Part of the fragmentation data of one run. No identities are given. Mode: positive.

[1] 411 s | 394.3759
378.3283 0.17 | 377.3245 0.71 | 353.1747 0.22 | 224.0487 0.09 | 196.1290 0.11 | 195.1228 1.00 | 183.2117 0.12 | 177.1108 0.22 | 151.0986 0.08 | 141.1669 0.07 | 141.1149 0.09 | 133.0860 0.16 | 107.0731 0.07 | 98.0707 0.07

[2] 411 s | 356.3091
340.3252 0.40 | 340.2628 0.32 | 337.1673 0.35 | 332.2952 0.23 | 331.2986 0.23 | 245.2280 0.29 | 192.1152 0.34 | 163.0746 1.00 | 161.1129 0.37 | 139.1498 0.35

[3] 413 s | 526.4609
511.4005 0.15 | 510.4098 0.46 | 509.4048 1.00 | 399.3034 0.08 | 328.2057 0.12 | 327.2020 0.50 | 285.1810 0.09 | 272.2705 0.08 | 271.2603 0.15 | 265.1624 0.13 | 222.1393 0.07 | 183.2135 0.12 | 177.1125 0.21 | 133.0852 0.29

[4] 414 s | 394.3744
378.3312 0.18 | 377.3260 0.67 | 371.1800 0.10 | 353.1717 0.12 | 329.2885 0.08 | 196.1253 0.29 | 195.1221 1.00 | 183.1696 0.09 | 177.1125 0.17 | 175.1009 0.07 | 151.0947 0.11 | 133.0863 0.57 | 107.0732 0.08 | 105.0666 0.07

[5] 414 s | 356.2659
353.6984 0.30 | 337.2735 0.39 | 331.2978 0.47 | 307.2098 0.25 | 264.2732 0.25 | 263.2375 1.00 | 259.2667 0.34 | 245.2232 0.29 | 221.9173 0.26 | 197.1244 0.23 | 197.0378 0.25 | 163.0773 0.24 | 149.0771 0.25 | 105.0305 0.33

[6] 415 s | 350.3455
348.3344 0.06 | 335.3081 0.06 | 334.3031 0.10 | 333.2991 0.20 | 253.1864 0.07 | 227.2353 0.06 | 187.1109 0.07 | 183.2090 0.12 | 151.0954 1.00 | 142.9370 0.06 | 133.0857 0.17 | 119.0839 0.13 | 117.0251 0.07 | 107.0485 0.07

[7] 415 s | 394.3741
379.3281 0.06 | 378.3301 0.20 | 377.3255 0.57 | 271.2608 0.04 | 203.1629 0.04 | 196.1283 0.13 | 195.1224 1.00 | 183.2095 0.04 | 178.1153 0.06 | 177.1111 0.10 | 175.0941 0.04 | 151.0999 0.06 | 141.1113 0.04 | 133.0853 0.18

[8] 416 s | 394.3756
379.3309 0.06 | 378.3273 0.19 | 377.3256 0.71 | 353.1693 0.05 | 197.1270 0.05 | 196.1260 0.12 | 195.1223 1.00 | 183.2082 0.17 | 178.1123 0.05 | 177.1113 0.17 | 151.0959 0.12 | 142.1727 0.04 | 133.0858 0.27 | 107.0721 0.05

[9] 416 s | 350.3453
348.2010 0.07 | 335.3046 0.07 | 334.3078 0.06 | 333.2984 0.35 | 307.2655 0.06 | 205.1970 0.06 | 189.1207 0.06 | 185.0498 0.07 | 153.0970 0.06 | 152.1014 0.06 | 151.0967 1.00 | 134.0851 0.07 | 133.0846 0.13 | 127.1478 0.11

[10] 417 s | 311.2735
309.1678 0.81 | 295.2539 0.96 | 273.2589 0.81 | 272.0311 0.88 | 240.9158 0.73 | 210.9209 1.00 | 187.0702 0.73 | 161.0794 0.73 | 149.0625 0.77 | 149.0213 0.77 | 137.1030 1.00 | 135.0449 0.85 | 115.0761 0.77 | 113.0568 0.73

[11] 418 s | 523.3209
521.2114 0.09 | 509.4035 0.20 | 446.3401 0.05 | 445.3388 0.12 | 444.3366 0.31 | 443.3342 1.00 | 441.3694 0.03 | 327.2057 0.04 | 315.2862 0.03 | 273.1767 0.05 | 271.2610 0.03 | 221.1429 0.05 | 205.1392 0.03 | 133.0856 0.04

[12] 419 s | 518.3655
439.3846 0.11 | 438.3782 0.31 | 422.3538 0.21 | 421.3522 1.00 | 285.1803 0.07 | 257.1977 0.06 | 239.1463 0.07 | 221.1419 0.05 | 189.1261 0.04 | 178.0928 0.04 | 177.0918 0.14 | 133.0900 0.05 | 124.9891 0.04 | 105.0340 0.12

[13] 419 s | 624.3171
622.4221 0.07 | 621.4332 0.12 | 427.1750 0.18 | 399.2628 0.09 | 393.2343 0.07 | 369.1309 0.20 | 337.0944 0.08 | 273.1811 0.10 | 261.8417 0.07 | 221.1155 0.20 | 174.1221 0.07 | 164.0805 0.14 | 163.0751 1.00 | 105.0350 0.52

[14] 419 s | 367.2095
365.2710 0.08 | 365.1359 1.00 | 344.1801 0.05 | 339.1640 0.08 | 323.1468 0.05 | 321.1542 0.07 | 303.1458 0.07 | 301.1424 0.05 | 287.1310 0.06 | 285.1362 0.12 | 252.0417 0.07 | 201.0375 0.08 | 174.9863 0.05 | 126.9786 0.05

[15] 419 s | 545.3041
509.3791 0.33 | 467.4181 0.29 | 466.4092 0.80 | 442.3271 0.50 | 441.3190 0.27 | 425.3228 0.27 | 421.3418 0.36 | 388.2326 0.25 | 377.2627 0.33 | 326.2111 0.26 | 273.1768 0.35 | 265.0976 0.27 | 210.1161 0.26 | 142.9383 1.00

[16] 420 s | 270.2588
248.2327 0.06 | 247.2258 0.42 | 230.2201 0.16 | 229.2160 1.00 | 211.2063 0.16 | 159.1380 0.12 | 152.0606 0.04 | 137.1342 0.05 | 123.1166 0.06 | 117.0889 0.05 | 111.1161 0.05 | 103.0751 0.10 | 97.1006 0.06 | 95.0873 0.06

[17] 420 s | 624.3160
607.2508 0.05 | 447.3935 0.06 | 428.1720 0.06 | 427.1668 0.05 | 399.2150 0.06 | 369.1304 0.09 | 368.1866 0.05 | 301.1382 0.05 | 221.1152 0.12 | 213.1616 0.05 | 164.0765 0.17 | 163.0743 1.00 | 105.0332 0.28 | 93.0683 0.05

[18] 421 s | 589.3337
569.3659 0.67 | 546.3470 1.00 | 539.2996 0.73 | 470.3562 0.83 | 337.1100 0.73 | 335.9746 0.67 | 309.2747 0.73 | 273.2029 0.67 | 267.1638 0.70 | 249.0560 0.80 | 185.1390 0.73 | 169.0180 0.70 | 142.9415 0.73 | 107.0896 0.93

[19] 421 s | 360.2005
342.1983 0.07 | 320.2275 0.06 | 270.2566 0.08 | 233.2293 0.06 | 223.1717 0.06 | 216.1355 0.08 | 164.0792 0.26 | 163.0743 1.00 | 147.1124 0.06 | 144.1112 0.06 | 137.1355 0.07 | 135.1105 0.07 | 107.0875 0.07 | 105.0333 0.23

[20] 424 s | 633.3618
631.2531 0.45 | 630.2534 0.38 | 530.3734 0.59 | 514.3800 0.38 | 513.3772 1.00 | 418.2135 0.38 | 309.1293 0.52 | 290.1992 0.39 | 265.2307 0.45 | 255.1485 0.38 | 221.1390 0.41 | 199.1224 0.52 | 151.0352 0.41 | 129.0718 0.41

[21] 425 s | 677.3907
558.4135 0.28 | 557.4068 1.00 | 538.2986 0.32 | 366.1427 0.41 | 365.1331 0.90 | 338.1027 0.40 | 337.2515 0.31 | 337.1041 0.86 | 308.1025 0.28 | 283.1113 0.44 | 237.0678 0.27 | 225.0558 0.28 | 149.0261 0.27 | 105.0340 0.51

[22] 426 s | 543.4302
539.8864 0.26 | 537.3633 0.35 | 535.3874 0.69 | 534.8861 1.00 | 526.3859 0.25 | 510.0096 0.24 | 349.7794 0.38 | 242.9382 0.26 | 159.1180 0.26 | 149.0941 0.25 | 133.0858 0.54 | 124.0839 0.27 | 111.0721 0.26 | 102.0721 0.31

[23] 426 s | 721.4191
641.4752 0.15 | 620.4479 0.19 | 619.4296 0.23 | 603.4332 0.21 | 602.4297 0.62 | 601.4280 1.00 | 501.3165 0.13 | 426.3435 0.13 | 301.1659 0.13 | 295.2334 0.15 | 239.0871 0.21 | 142.9370 0.13 | 134.0888 0.13 | 125.0603 0.15

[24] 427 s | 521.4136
515.3448 0.31 | 513.8729 0.29 | 513.3685 0.43 | 512.9707 0.20 | 512.8706 1.00 | 504.3630 0.21 | 475.3047 0.20 | 377.2126 0.20 | 353.2648 0.21 | 332.9570 0.19 | 195.1141 0.18 | 175.1547 0.19 | 133.0867 0.45 | 111.0700 0.20

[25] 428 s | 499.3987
493.8358 0.15 | 493.3324 0.52 | 492.3688 0.17 | 491.8586 0.39 | 491.3571 0.63 | 490.8579 1.00 | 450.8089 0.21 | 395.2223 0.21 | 392.7484 0.16 | 377.2170 0.12 | 329.3076 0.20 | 177.0920 0.12 | 133.0854 0.25 | 102.0661 0.13

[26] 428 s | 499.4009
497.3614 0.12 | 493.8359 0.11 | 493.3337 0.71 | 492.8636 0.16 | 491.8572 0.22 | 491.3604 0.49 | 490.8585 1.00 | 482.8412 0.12 | 392.7602 0.11 | 384.2302 0.17 | 349.7808 0.13 | 285.2789 0.12 | 221.1391 0.10 | 133.0858 0.31

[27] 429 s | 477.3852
471.8262 0.17 | 471.3205 0.45 | 470.3437 0.22 | 469.8435 0.16 | 469.3439 0.69 | 468.8463 1.00 | 415.8020 0.10 | 377.2142 0.10 | 373.7085 0.10 | 362.2227 0.14 | 330.2345 0.12 | 311.1882 0.13 | 177.1104 0.11 | 133.0836 0.29

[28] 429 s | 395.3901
289.2870 0.37 | 255.2106 0.47 | 241.1973 0.38 | 213.1654 0.51 | 187.1469 0.44 | 173.1314 0.49 | 159.1160 0.59 | 157.1014 0.27 | 147.1159 0.48 | 145.1013 1.00 | 133.1024 0.56 | 131.0852 0.65 | 119.0848 0.27 | 105.0714 0.49

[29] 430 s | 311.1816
309.1328 0.28 | 294.1790 0.18 | 170.0018 0.18 | 165.0995 0.19 | 165.0178 0.19 | 162.0976 0.17 | 161.0969 0.96 | 161.0592 0.18 | 146.0724 0.34 | 135.0447 1.00 | 125.0573 0.19 | 118.0741 0.55 | 105.0677 0.17 | 91.0579 0.18

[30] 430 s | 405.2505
403.2868 0.13 | 403.1738 0.06 | 391.3319 0.05 | 365.1379 0.06 | 364.2796 0.07 | 327.2795 0.07 | 326.2740 0.28 | 325.2708 1.00 | 325.2029 0.05 | 201.1194 0.07 | 107.0692 0.07

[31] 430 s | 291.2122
180.0740 0.06 | 179.0699 0.44 | 162.0626 0.14 | 161.0598 1.00 | 134.0692 0.04 | 133.0645 0.11 | 119.0446 0.03 | 118.0414 0.11 | 105.0699 0.04 | 103.0538 0.03

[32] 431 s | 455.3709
453.3304 0.13 | 449.8116 0.26 | 449.3119 0.36 | 447.8336 0.43 | 447.3331 0.86 | 446.8325 1.00 | 446.3139 0.11 | 438.8286 0.15 | 423.2991 0.12 | 351.2051 0.16 | 349.2296 0.11 | 348.7208 0.17 | 310.1668 0.16 | 166.0896 0.10

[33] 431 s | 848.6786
845.0316 0.22 | 841.5932 0.24 | 832.6005 0.71 | 831.6144 1.00 | 450.2329 0.22 | 396.9108 0.23 | 309.2134 0.23 | 242.2014 0.25 | 197.2277 0.21 | 196.1013 0.24 | 177.0544 0.23 | 173.0980 0.21 | 161.0565 0.33 | 133.0891 0.44

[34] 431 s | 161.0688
146.0319 0.11 | 134.0656 0.11 | 133.0655 1.00 | 118.0406 0.20 | 117.9777 0.11 | 117.0338 0.11 | 114.9461 0.11 | 114.0930 0.11 | 105.0334 0.20 | 103.0528 0.10 | 102.0470 0.12 | 90.0425 0.21

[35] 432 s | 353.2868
314.1795 0.24 | 313.1785 1.00 | 312.1884 0.10 | 297.1734 0.11 | 285.0056 0.19 | 268.9825 0.10 | 217.0381 0.15 | 213.0397 0.11 | 199.0251 0.17 | 154.0060 0.14 | 138.1759 0.11 | 128.9743 0.10 | 113.0810 0.10 | 95.0873 0.11

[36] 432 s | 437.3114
331.1635 0.38 | 329.1611 0.52 | 326.1537 1.00 | 308.1465 0.40 | 295.1923 0.35 | 259.2007 0.34 | 239.1485 0.52 | 217.1657 0.34 | 166.0869 0.34 | 155.0143 0.43 | 153.0520 0.43 | 151.0938 0.42 | 133.0879 0.35 | 124.0816 0.38

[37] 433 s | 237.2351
220.2107 0.11 | 219.2110 1.00 | 199.0635 0.16 | 189.9978 0.14 | 149.1325 0.18 | 137.1309 0.30 | 135.1173 0.25 | 127.1096 0.16 | 125.1403 0.11 | 121.0998 0.17 | 111.1163 0.16 | 97.1032 0.12 | 97.0653 0.11 | 95.0848 0.15

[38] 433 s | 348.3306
331.2839 0.10 | 315.2766 0.06 | 314.2747 0.25 | 313.2739 1.00 | 257.2477 0.16 | 240.2408 0.10 | 239.2362 0.85 | 221.2269 0.08 | 124.1194 0.04 | 123.1151 0.09 | 111.1182 0.04 | 111.0491 0.04 | 109.1024 0.11 | 95.0828 0.06

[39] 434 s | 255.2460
237.2197 0.52 | 219.2097 1.00 | 181.1581 0.18 | 163.1481 0.24 | 153.1270 0.24 | 149.1322 0.32 | 139.1117 0.38 | 136.1194 0.22 | 135.1163 0.33 | 121.1014 0.33 | 111.1159 0.19 | 109.1025 0.24 | 97.0645 0.19 | 95.0863 0.24

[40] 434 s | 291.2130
180.0730 0.02 | 179.0700 0.42 | 173.2131 0.02 | 162.0636 0.12 | 161.0603 1.00 | 134.0666 0.04 | 133.0641 0.30 | 118.0406 0.11 | 105.0693 0.02 | 103.0538 0.10 | 90.0483 0.03

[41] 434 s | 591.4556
430.3735 0.09 | 429.3731 0.10 | 413.3682 0.12 | 412.3656 0.46 | 411.3625 1.00 | 399.2368 0.05 | 305.2619 0.12 | 304.2613 0.34 | 302.2169 0.09 | 301.2134 0.24 | 245.1338 0.05 | 227.1786 0.05 | 227.1273 0.06 | 107.0486 0.05

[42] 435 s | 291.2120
180.0739 0.06 | 179.0703 0.57 | 178.0630 0.04 | 162.0634 0.09 | 161.0600 1.00 | 133.0651 0.18 | 118.0422 0.06 | 105.0696 0.03

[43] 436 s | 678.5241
674.5283 0.32 | 658.5035 0.27 | 399.2828 0.29 | 366.1944 0.21 | 366.1507 0.21 | 365.1335 1.00 | 337.1021 0.84 | 283.2677 0.38 | 216.9402 0.21 | 183.1131 0.23 | 169.0709 0.32 | 168.1018 0.24 | 154.0135 0.22 | 135.0898 0.23

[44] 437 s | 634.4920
631.5156 0.76 | 628.4016 0.70 | 625.7529 0.76 | 614.4910 0.70 | 469.7398 1.00 | 386.2260 0.73 | 380.9033 0.82 | 357.0417 0.70 | 320.1817 0.70 | 223.1096 0.82 | 199.1226 0.70 | 173.1503 0.70 | 165.0918 0.67 | 102.0702 0.79

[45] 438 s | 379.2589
362.2146 0.03 | 335.1761 0.04 | 317.1577 0.03 | 252.0919 0.04 | 251.0893 0.13 | 250.0867 1.00 | 233.0821 0.04 | 232.0753 0.28 | 205.0798 0.02 | 204.0800 0.08 | 203.0722 0.08 | 179.0813 0.03 | 177.0683 0.07 | 105.0326 0.04

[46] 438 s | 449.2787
447.3070 0.06 | 371.3019 0.06 | 370.3008 0.29 | 369.2959 1.00 | 369.1186 0.05 | 306.0507 0.05 | 291.1961 0.09 | 273.8280 0.05 | 237.1017 0.05 | 192.9818 0.05 | 143.1046 0.05 | 121.0838 0.05 | 111.0408 0.05 | 107.0815 0.06

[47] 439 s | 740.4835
402.2035 0.06 | 384.1932 1.00 | 383.2732 0.03 | 380.2394 0.06 | 379.2372 0.22 | 363.2152 0.08 | 362.2117 0.22 | 251.0896 0.15 | 250.0866 0.71 | 233.0785 0.11 | 232.0763 0.55 | 204.0802 0.19 | 203.0785 0.04 | 105.0340 0.06

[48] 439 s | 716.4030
699.3417 0.11 | 577.2983 0.26 | 515.5407 0.12 | 510.3894 0.10 | 471.2248 0.11 | 379.2054 0.11 | 377.2000 0.37 | 357.8685 0.10 | 355.2579 0.12 | 337.2078 0.14 | 178.0919 0.17 | 177.0918 1.00 | 123.0439 0.12 | 105.0338 0.33

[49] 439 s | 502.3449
487.3838 0.05 | 464.1375 0.05 | 341.1953 0.06 | 337.2005 0.05 | 333.2836 0.06 | 269.1761 0.05 | 255.1994 0.05 | 217.1922 0.05 | 178.9855 0.07 | 142.1118 0.12 | 141.1132 1.00 | 121.0378 0.05 | 113.0910 0.05 | 112.0880 0.20

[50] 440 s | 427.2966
420.1471 0.04 | 401.2040 0.06 | 386.2066 0.04 | 385.1955 0.30 | 384.1942 1.00 | 364.2453 0.04 | 348.3176 0.08 | 347.3669 0.04 | 347.3140 0.38 | 272.0720 0.06 | 206.1342 0.04 | 197.2256 0.05 | 152.1017 0.05 | 151.0956 0.27

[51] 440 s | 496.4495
481.3963 0.07 | 480.3969 0.37 | 479.3943 1.00 | 330.3064 0.05 | 329.3092 0.09 | 286.2820 0.04 | 285.2795 0.08 | 284.1794 0.06 | 283.1748 0.27 | 239.1477 0.04 | 221.1380 0.06 | 197.2276 0.05 | 177.1126 0.11 | 133.0849 0.18

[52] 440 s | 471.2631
469.3089 1.00 | 455.3453 0.41 | 452.3571 0.51 | 391.2909 0.46 | 389.2626 0.44 | 313.2679 0.67 | 277.1508 0.92 | 234.0318 0.51 | 223.1006 0.56 | 185.1364 0.62 | 169.1164 0.56 | 166.9413 0.59 | 142.9426 0.79 | 113.9634 0.49

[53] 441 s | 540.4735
537.3258 0.07 | 525.4291 0.10 | 524.4243 0.37 | 523.4213 1.00 | 507.4895 0.06 | 479.3997 0.09 | 329.2994 0.08 | 327.2009 0.26 | 285.2737 0.08 | 283.2649 0.12 | 221.1369 0.14 | 177.1104 0.23 | 133.0869 0.16 | 127.1492 0.06

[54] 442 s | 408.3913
392.3493 0.46 | 391.3406 1.00 | 368.2010 0.08 | 367.1882 0.09 | 229.0191 0.07 | 197.1232 0.08 | 196.1306 0.08 | 195.1227 0.74 | 183.1077 0.06 | 177.1099 0.09 | 141.1599 0.09 | 133.0861 0.16 | 125.1359 0.06 | 107.0732 0.07

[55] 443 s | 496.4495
481.3990 0.12 | 480.3947 0.28 | 479.3913 1.00 | 415.3316 0.12 | 414.3278 0.41 | 413.3240 0.67 | 285.2798 0.12 | 283.2585 0.19 | 283.1760 0.27 | 265.1681 0.12 | 178.1167 0.15 | 177.1116 0.12 | 133.0859 0.26 | 111.1161 0.14

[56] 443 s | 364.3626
348.3207 0.23 | 347.3149 0.96 | 303.2916 0.08 | 290.7041 0.07 | 285.2808 0.13 | 243.0949 0.14 | 232.0710 0.08 | 207.1382 0.09 | 169.1939 0.15 | 155.1778 0.09 | 152.1002 0.15 | 151.0958 1.00 | 134.0915 0.09 | 133.0856 0.20

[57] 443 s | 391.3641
296.2667 0.16 | 295.2620 0.31 | 251.0491 0.09 | 196.1272 0.13 | 195.1229 1.00 | 177.1117 0.25 | 156.1849 0.09 | 151.0961 0.13 | 149.0262 0.10 | 141.1615 0.08 | 134.0891 0.11 | 133.0861 0.57 | 127.1462 0.09 | 107.0691 0.15

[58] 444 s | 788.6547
787.0223 0.34 | 777.5192 0.49 | 777.0148 0.33 | 772.5994 0.51 | 771.5763 0.46 | 577.7618 0.34 | 515.2578 0.33 | 424.3261 0.39 | 365.2969 0.34 | 289.2411 0.46 | 231.1663 0.34 | 174.1535 0.34 | 173.1543 1.00 | 117.0918 0.37

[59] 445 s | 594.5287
577.4700 0.13 | 413.3204 0.08 | 381.7687 0.09 | 362.2899 0.11 | 361.2915 0.14 | 325.2697 0.08 | 315.2238 0.08 | 289.2403 0.28 | 217.1784 0.24 | 197.0406 0.08 | 161.0802 0.07 | 146.1259 0.16 | 145.1220 1.00 | 105.0095 0.07

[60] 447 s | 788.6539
772.6047 0.27 | 771.5807 0.20 | 450.2705 0.17 | 440.0605 0.24 | 347.2825 0.38 | 335.2172 0.19 | 289.2376 0.30 | 283.2542 0.19 | 231.1943 0.26 | 198.1193 0.20 | 174.1553 0.19 | 173.1539 1.00 | 139.0935 0.19 | 117.0901 0.36

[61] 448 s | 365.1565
363.2746 1.00 | 343.1886 0.92 | 333.1965 0.92 | 325.2065 0.81 | 236.1595 0.77 | 227.1995 0.77 | 227.0587 0.77 | 218.0339 0.77 | 201.0432 0.77 | 185.0120 0.77 | 152.1048 0.81 | 134.0819 0.77 | 133.0823 0.77 | 107.0815 0.88

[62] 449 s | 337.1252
335.2538 1.00 | 335.2155 0.30 | 321.2798 0.30 | 319.2766 0.27 | 302.7034 0.37 | 286.9874 0.30 | 263.2400 0.29 | 211.1983 0.26 | 201.0997 0.40 | 153.0258 0.29 | 149.0203 0.44 | 143.0679 0.29 | 125.1404 0.27 | 95.0874 0.41

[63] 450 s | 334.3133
332.2137 0.20 | 175.0837 0.28 | 166.0665 0.20 | 151.1158 0.22 | 150.0631 0.42 | 150.0278 0.24 | 149.0589 1.00 | 121.0225 0.19 | 105.0323 0.37 | 87.0431 0.26

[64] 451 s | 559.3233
481.4200 0.47 | 480.4243 1.00 | 479.3989 0.26 | 479.3236 0.38 | 473.2491 0.28 | 455.3387 0.34 | 309.2779 0.47 | 303.8562 0.23 | 300.9141 0.26 | 231.1210 0.23 | 221.1346 0.30 | 142.9365 0.27 | 139.0138 0.25 | 133.0846 0.28

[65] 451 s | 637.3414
634.4709 0.26 | 582.2678 0.22 | 581.2438 0.42 | 525.1758 0.27 | 393.0848 0.29 | 372.2186 0.30 | 338.0227 0.26 | 337.0224 1.00 | 271.2021 0.22 | 270.2306 0.23 | 239.0470 0.28 | 175.0132 0.30 | 163.0147 0.42 | 147.1168 0.31

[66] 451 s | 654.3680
639.3090 0.08 | 638.3107 0.22 | 637.3057 1.00 | 581.2452 0.09 | 525.1707 0.05 | 393.0869 0.28 | 338.0283 0.10 | 337.1037 0.07 | 337.0238 0.31 | 283.1162 0.04 | 239.0486 0.06 | 227.0441 0.07 | 163.0166 0.05 | 147.1160 0.11

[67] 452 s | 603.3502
601.3007 0.24 | 525.4585 0.33 | 524.4531 0.47 | 523.3679 0.45 | 499.3590 0.29 | 483.3668 1.00 | 347.2445 0.32 | 331.1405 0.24 | 283.1170 0.36 | 267.9021 0.23 | 266.1478 0.24 | 239.0872 0.46 | 142.9394 0.46 | 116.0807 0.23

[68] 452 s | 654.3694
640.2985 0.12 | 639.3140 0.07 | 638.3100 0.32 | 637.3088 1.00 | 581.2413 0.08 | 441.2626 0.08 | 421.9583 0.07 | 393.0849 0.23 | 362.7290 0.08 | 338.0266 0.09 | 337.0994 0.16 | 337.0249 0.33 | 318.2243 0.08 | 300.1903 0.07

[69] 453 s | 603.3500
601.3932 0.51 | 525.4553 0.32 | 524.4558 1.00 | 523.4068 0.43 | 484.3705 0.35 | 483.3659 0.81 | 321.1321 0.32 | 287.1442 0.29 | 266.1641 0.29 | 265.1111 0.32 | 239.0873 0.47 | 193.0466 0.33 | 142.9400 0.89 | 133.0823 0.31

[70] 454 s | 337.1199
335.2586 0.50 | 335.1995 1.00 | 319.2996 0.59 | 313.1940 0.62 | 296.1873 0.59 | 285.7224 0.74 | 257.2473 0.41 | 219.2099 0.59 | 149.0273 0.76 | 114.0972 0.56

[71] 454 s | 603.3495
601.3700 0.33 | 600.3141 0.31 | 597.4435 0.28 | 524.4501 0.44 | 523.4174 1.00 | 500.3688 0.31 | 499.3542 0.39 | 483.3604 0.52 | 327.1943 0.28 | 309.1923 0.38 | 265.1076 0.38 | 183.1238 0.28 | 133.0846 0.34 | 107.9720 0.29

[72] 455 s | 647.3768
568.4750 0.15 | 528.3943 0.44 | 527.3920 1.00 | 439.3434 0.18 | 391.2784 0.20 | 337.1089 0.20 | 287.1506 0.19 | 266.1102 0.19 | 243.1168 0.17 | 239.0906 0.35 | 195.0604 0.19 | 145.1226 0.13 | 142.9387 0.16 | 141.1126 0.19

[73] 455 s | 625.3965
609.4559 0.13 | 547.4048 0.06 | 546.4085 0.12 | 545.4021 1.00 | 542.4554 0.06 | 461.8228 0.06 | 349.7645 0.06 | 284.2619 0.06 | 283.2643 0.30 | 207.0752 0.06 | 205.1457 0.06 | 201.1164 0.07 | 173.1292 0.05 | 151.1426 0.06

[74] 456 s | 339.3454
337.1035 1.00 | 303.3052 0.07 | 294.7347 0.08 | 251.2414 0.10 | 191.1730 0.07 | 181.1650 0.07 | 178.0768 0.07 | 163.0735 0.12 | 153.1250 0.08 | 137.1309 0.07 | 125.1358 0.08 | 125.0961 0.08 | 121.1012 0.07 | 109.1012 0.07

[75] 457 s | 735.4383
656.5286 0.43 | 635.4710 0.97 | 634.4535 1.00 | 633.4525 0.57 | 616.4439 0.79 | 615.4409 0.96 | 571.4160 0.41 | 439.8103 0.29 | 391.2901 0.40 | 366.7917 0.29 | 309.1222 0.44 | 265.0978 0.30 | 173.1475 0.29 | 107.0834 0.27

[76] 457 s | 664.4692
662.4802 0.08 | 661.4675 0.08 | 650.9623 0.07 | 589.4276 0.50 | 586.4706 0.14 | 585.4780 0.48 | 584.4726 1.00 | 568.4650 0.09 | 567.4429 0.47 | 422.3337 0.06 | 366.1409 0.07 | 353.1861 0.07 | 337.1078 0.07 | 265.1593 0.07

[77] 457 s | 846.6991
829.6179 1.00 | 590.3115 0.67 | 368.3889 0.42 | 331.2243 0.58 | 313.2050 0.56 | 289.2359 0.53 | 233.1808 0.39 | 231.1941 0.54 | 212.1353 0.44 | 173.1525 0.49 | 159.1381 0.47 | 142.9370 0.49 | 126.0516 0.40 | 115.1123 0.74

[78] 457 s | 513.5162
511.3337 0.05 | 510.3626 0.06 | 454.3377 0.05 | 453.3334 0.08 | 275.2580 0.17 | 258.2495 0.18 | 257.2471 0.65 | 240.2392 0.24 | 239.2371 1.00 | 221.2253 0.10 | 177.0899 0.09 | 123.1158 0.08 | 111.1149 0.05 | 95.0845 0.09

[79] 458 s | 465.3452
463.3584 0.42 | 450.3802 0.47 | 449.3779 0.84 | 426.4256 0.40 | 337.2770 0.36 | 296.2317 0.42 | 239.1511 1.00 | 225.0469 0.38 | 215.1430 0.38 | 199.2094 0.40 | 173.1109 0.47 | 161.1004 0.42 | 150.0594 0.40 | 123.0761 0.44

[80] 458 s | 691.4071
688.4120 0.17 | 612.4732 0.27 | 611.4770 0.17 | 591.4420 0.19 | 590.4282 0.20 | 589.4246 0.24 | 572.4246 0.41 | 571.4188 1.00 | 483.3627 0.22 | 379.3137 0.20 | 243.1201 0.18 | 239.0858 0.19 | 195.0539 0.19 | 154.0801 0.17

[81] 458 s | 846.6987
829.6276 0.97 | 808.0013 0.56 | 721.5074 0.60 | 587.4410 0.67 | 569.4494 0.49 | 567.3531 0.61 | 551.4336 0.72 | 331.2148 0.61 | 313.2065 0.61 | 289.2362 0.47 | 275.1651 0.44 | 231.1944 1.00 | 174.1562 0.60 | 173.1552 0.93

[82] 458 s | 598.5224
595.4263 0.14 | 582.4657 0.40 | 581.4619 1.00 | 537.4357 0.14 | 466.1268 0.12 | 372.2339 0.13 | 371.2290 0.14 | 353.2722 0.12 | 339.3358 0.15 | 301.2119 0.61 | 300.2282 0.14 | 299.2899 0.26 | 265.1627 0.14 | 177.1111 0.17

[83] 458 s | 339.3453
337.1050 1.00 | 337.0653 0.06 | 313.2021 0.14 | 303.7141 0.08 | 303.2292 0.06 | 278.2938 0.06 | 275.2509 0.11 | 257.2456 0.18 | 255.2628 0.06 | 241.2121 0.07 | 239.2403 0.13 | 153.1241 0.06 | 147.1149 0.07 | 139.1100 0.08

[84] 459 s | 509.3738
507.3478 0.24 | 506.3528 0.17 | 494.4066 0.19 | 493.4131 0.41 | 455.3159 0.18 | 441.2203 0.27 | 428.3370 0.19 | 427.3413 0.23 | 371.2510 0.22 | 283.1737 0.42 | 275.2554 0.41 | 257.2469 0.66 | 239.2366 1.00 | 107.0864 0.18

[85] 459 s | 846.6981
830.6289 0.22 | 829.6211 0.61 | 721.5040 0.22 | 551.4257 0.21 | 347.2769 0.21 | 313.2050 0.33 | 295.1896 0.44 | 291.2235 0.24 | 289.2342 0.21 | 232.2016 0.28 | 231.1951 1.00 | 174.1563 0.23 | 173.1516 0.76 | 115.1110 0.22

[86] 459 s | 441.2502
439.3513 0.87 | 439.3182 1.00 | 328.1676 0.39 | 314.2611 0.41 | 239.1502 0.50 | 226.1668 0.61 | 188.1288 0.72 | 188.0178 0.43 | 179.1398 0.39 | 169.0750 0.43 | 153.1291 0.39 | 145.1083 0.41 | 125.0981 0.46 | 117.0918 0.44

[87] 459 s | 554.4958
539.4407 0.08 | 538.4396 0.29 | 537.4348 1.00 | 449.3895 0.08 | 431.3721 0.07 | 343.3175 0.07 | 328.2036 0.11 | 327.2023 0.11 | 301.2102 0.24 | 299.2957 0.23 | 283.1765 0.08 | 221.1340 0.13 | 177.1104 0.07 | 133.0851 0.18

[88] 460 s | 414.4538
412.3622 0.13 | 412.3101 0.17 | 411.3674 0.16 | 398.4220 0.12 | 397.4247 0.38 | 396.4195 1.00 | 378.4066 0.12 | 366.4144 0.15 | 317.3054 0.45 | 173.1555 0.12 | 163.0773 0.10 | 137.0938 0.10 | 109.1030 0.17 | 107.0679 0.40

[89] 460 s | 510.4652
495.4146 0.10 | 494.4113 0.39 | 493.4086 1.00 | 485.8230 0.10 | 427.3363 0.07 | 299.2965 0.17 | 284.1859 0.12 | 283.1744 0.31 | 265.1616 0.10 | 178.1115 0.06 | 177.1116 0.11 | 147.0860 0.06 | 133.0857 0.23 | 89.0561 0.07

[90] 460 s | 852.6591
848.6569 1.00 | 760.5777 0.58 | 757.5212 0.77 | 476.1993 0.41 | 442.2328 0.49 | 441.2262 1.00 | 420.2613 0.58 | 389.2599 0.61 | 365.1366 0.32 | 339.2884 0.54 | 289.2400 0.46 | 245.1753 0.34 | 195.1309 0.32 | 115.1076 0.34

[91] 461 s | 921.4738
790.9965 0.20 | 789.9902 0.88 | 678.9724 0.19 | 677.9764 1.00 | 565.9611 0.75 | 545.9575 0.42 | 453.9460 0.33 | 433.9411 0.21 | 411.9430 0.20 | 341.9343 0.23 | 321.9292 0.50 | 250.9097 0.26 | 247.9337 0.35 | 177.0919 0.39

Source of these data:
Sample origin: Homo sapiens
Mass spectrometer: maXis
Study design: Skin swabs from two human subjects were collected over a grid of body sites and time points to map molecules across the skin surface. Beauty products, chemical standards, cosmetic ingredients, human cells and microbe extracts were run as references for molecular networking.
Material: skin swab
Study: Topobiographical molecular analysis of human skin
